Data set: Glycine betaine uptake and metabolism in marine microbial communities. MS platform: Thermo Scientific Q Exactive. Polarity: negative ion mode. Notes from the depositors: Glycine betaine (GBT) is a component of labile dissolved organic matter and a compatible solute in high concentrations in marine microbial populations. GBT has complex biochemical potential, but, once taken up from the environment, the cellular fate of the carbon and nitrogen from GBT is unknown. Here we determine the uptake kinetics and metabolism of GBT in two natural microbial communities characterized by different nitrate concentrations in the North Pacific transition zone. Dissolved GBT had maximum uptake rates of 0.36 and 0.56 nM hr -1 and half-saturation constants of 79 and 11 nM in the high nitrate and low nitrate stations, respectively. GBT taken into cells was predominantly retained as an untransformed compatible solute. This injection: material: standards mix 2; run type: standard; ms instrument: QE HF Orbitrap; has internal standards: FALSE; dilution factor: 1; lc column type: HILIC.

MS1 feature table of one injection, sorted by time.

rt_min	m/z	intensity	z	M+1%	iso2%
7.86	173.8281	1.2e5	-	-	-
7.89	171.8308	5.5e5	-	-	-
7.89	165.0187	3.4e5	-	-	-
7.89	74.9607	1.2e5	-	-	-
7.89	100.9698	1.0e5	-	-	-
7.91	164.0346	3.0e5	-	-	-
7.91	61.0270	2.6e5	-	-	-
7.91	185.0449	1.9e5	-	-	-
7.92	60.9829	9.4e5	-	-	-
7.92	61.0105	1.4e5	-	-	-
7.92	60.9740	1.2e5	-	-	-
7.94	135.8938	4.1e5	-	-	-
7.94	184.0854	2.7e5	-	-	-
7.94	122.0845	2.4e5	-	-	-
7.94	305.1245	1.9e5	-	-	-
7.94	174.8282	1.9e5	-	-	-
7.94	212.9666	1.2e5	-	-	-
7.94	102.0295	1.2e5	-	-	-
7.94	173.0117	1.0e5	-	-	-
7.94	268.0704	9.2e4	-	-	-
7.95	208.0612	2.1e5	-	-	-
7.95	137.8909	1.4e5	-	-	-
7.95	114.0186	1.2e5	-	-	-
7.95	193.0500	1.0e5	-	-	-
7.95	238.1277	9.8e4	-	-	-
7.95	273.1014	7.5e4	-	-	-
7.95	140.9854	6.9e4	-	-	-
7.97	132.8669	8.3e5	-	-	-
7.97	60.8696	6.4e5	-	-	-
7.97	172.8296	4.5e5	-	-	-
8.00	135.0303	4.7e5	-	-	-
8.00	131.0351	1.1e5	-	-	-
8.01	170.8326	7.1e5	-	-	-
8.01	168.8355	4.3e5	-	-	-
8.01	68.0130	1.6e5	-	-	-
8.01	171.0668	1.5e5	-	-	-
8.01	157.0511	1.2e5	-	-	-
8.01	269.0790	1.1e5	-	-	-
8.01	81.0446	1.1e5	-	-	-
8.01	123.0554	9.4e4	-	-	-
